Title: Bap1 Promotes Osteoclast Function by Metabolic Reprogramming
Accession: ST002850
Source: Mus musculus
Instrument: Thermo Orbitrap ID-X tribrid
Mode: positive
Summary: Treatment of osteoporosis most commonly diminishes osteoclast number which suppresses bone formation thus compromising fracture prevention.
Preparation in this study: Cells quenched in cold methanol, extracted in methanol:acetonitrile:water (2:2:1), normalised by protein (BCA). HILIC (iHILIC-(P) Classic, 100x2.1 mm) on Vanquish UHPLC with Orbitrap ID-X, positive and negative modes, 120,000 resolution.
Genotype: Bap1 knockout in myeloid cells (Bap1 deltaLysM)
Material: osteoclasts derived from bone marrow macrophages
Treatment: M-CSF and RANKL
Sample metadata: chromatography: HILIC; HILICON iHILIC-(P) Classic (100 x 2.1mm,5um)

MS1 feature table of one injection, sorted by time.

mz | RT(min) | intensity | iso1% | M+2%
604.384 | 12.98 | 4.3e3 | - | -
139.112 | 12.98 | 3.1e3 | - | -
299.004 | 13.02 | 4.3e3 | - | -
220.133 | 13.02 | 3.9e3 | - | -
135.055 | 13.02 | 3.6e3 | - | -
260.915 | 13.02 | 3.5e3 | - | -
183.061 | 13.02 | 3.0e3 | - | -
173.479 | 13.05 | 1.2e4 | - | -
137.065 | 13.05 | 5.2e3 | - | -
302.896 | 13.05 | 3.8e3 | - | -
658.783 | 13.05 | 3.1e3 | - | -
99.044 | 13.05 | 3.0e3 | - | -
252.144 | 13.08 | 3.2e3 | - | -
101.060 | 13.11 | 3.1e3 | - | -
92.037 | 13.15 | 9.6e4 | - | -
405.200 | 13.15 | 4.2e3 | - | -
150.103 | 13.15 | 3.6e3 | - | -
106.053 | 13.15 | 3.5e3 | - | -
172.133 | 13.15 | 3.4e3 | - | -
193.108 | 13.15 | 3.2e3 | - | -
189.179 | 13.15 | 2.9e3 | - | -
114.066 | 13.18 | 6.9e4 | - | -
350.152 | 13.18 | 8.8e3 | 42 | -
87.067 | 13.18 | 3.5e3 | - | -
340.894 | 13.18 | 3.3e3 | - | -
640.785 | 13.18 | 3.0e3 | - | -
192.102 | 13.18 | 2.6e3 | - | -
473.264 | 13.21 | 4.0e3 | - | -
277.199 | 13.21 | 3.8e3 | - | -
162.103 | 13.21 | 3.2e3 | - | -
204.138 | 13.21 | 3.2e3 | - | -
178.086 | 13.21 | 2.9e3 | - | -
171.113 | 13.24 | 6.0e4 | - | -
152.082 | 13.24 | 1.3e4 | - | -
73.076 | 13.24 | 5.8e3 | - | -
300.202 | 13.24 | 3.4e3 | - | -
137.107 | 13.24 | 3.0e3 | - | -
132.077 | 13.27 | 1.7e4 | - | -
111.080 | 13.27 | 6.9e3 | - | -
518.840 | 13.27 | 4.3e3 | - | -
115.050 | 13.27 | 3.5e3 | - | -
212.164 | 13.27 | 3.3e3 | - | -
111.067 | 13.31 | 1.2e4 | - | -
74.071 | 13.31 | 3.0e3 | - | -
179.093 | 13.34 | 3.6e3 | - | -
175.119 | 13.34 | 3.4e3 | - | -
161.050 | 13.37 | 3.0e3 | - | -
770.810 | 13.37 | 3.0e3 | - | -
210.112 | 13.37 | 2.8e3 | - | -
183.113 | 13.37 | 2.8e3 | - | -
138.091 | 13.40 | 1.6e5 | - | -
146.980 | 13.40 | 1.4e5 | - | -
176.093 | 13.40 | 6.1e4 | - | -
188.176 | 13.40 | 2.3e4 | - | -
101.107 | 13.40 | 3.8e3 | - | -
164.007 | 13.40 | 3.6e3 | - | -
482.832 | 13.40 | 3.6e3 | - | -
167.118 | 13.40 | 3.1e3 | - | -
171.102 | 13.40 | 2.8e3 | - | -
198.953 | 13.43 | 8.7e4 | - | -
136.062 | 13.43 | 4.8e4 | - | -
181.122 | 13.43 | 4.6e3 | - | -
147.092 | 13.43 | 3.1e3 | - | -
210.149 | 13.43 | 3.1e3 | - | -
636.801 | 13.43 | 3.0e3 | - | -
161.107 | 13.43 | 2.9e3 | - | -
456.828 | 13.43 | 2.7e3 | - | -
411.918 | 13.43 | 2.6e3 | - | -
124.084 | 13.47 | 3.2e3 | - | -
640.785 | 13.47 | 3.0e3 | - | -
154.097 | 13.47 | 2.6e3 | - | -
215.128 | 13.47 | 2.5e3 | - | -
123.055 | 13.50 | 1.7e5 | - | -
74.096 | 13.50 | 4.2e4 | - | -
99.044 | 13.50 | 2.9e3 | - | -
213.095 | 13.50 | 2.6e3 | - | -
99.067 | 13.53 | 4.2e3 | - | -
308.091 | 13.53 | 3.8e3 | - | -
169.076 | 13.53 | 3.7e3 | - | -
106.053 | 13.53 | 2.7e3 | - | -
167.107 | 13.53 | 2.5e3 | - | -
132.077 | 13.56 | 3.0e4 | - | -
171.149 | 13.56 | 6.9e3 | - | -
169.133 | 13.56 | 3.3e3 | - | -
87.044 | 13.56 | 3.1e3 | - | -
405.200 | 13.56 | 3.0e3 | - | -
370.863 | 13.56 | 3.0e3 | - | -
726.845 | 13.56 | 2.9e3 | - | -
103.131 | 13.60 | 4.6e3 | - | -
162.112 | 13.60 | 4.0e3 | - | -
228.159 | 13.60 | 3.4e3 | - | -
658.783 | 13.60 | 3.1e3 | - | -
436.831 | 13.60 | 2.8e3 | - | -
193.122 | 13.60 | 2.8e3 | - | -
237.149 | 13.60 | 2.5e3 | - | -
198.953 | 13.63 | 8.5e4 | - | -
128.954 | 13.63 | 6.1e4 | - | -
136.062 | 13.63 | 5.7e4 | - | -
616.827 | 13.63 | 8.8e3 | - | -
137.046 | 13.63 | 4.4e3 | - | -
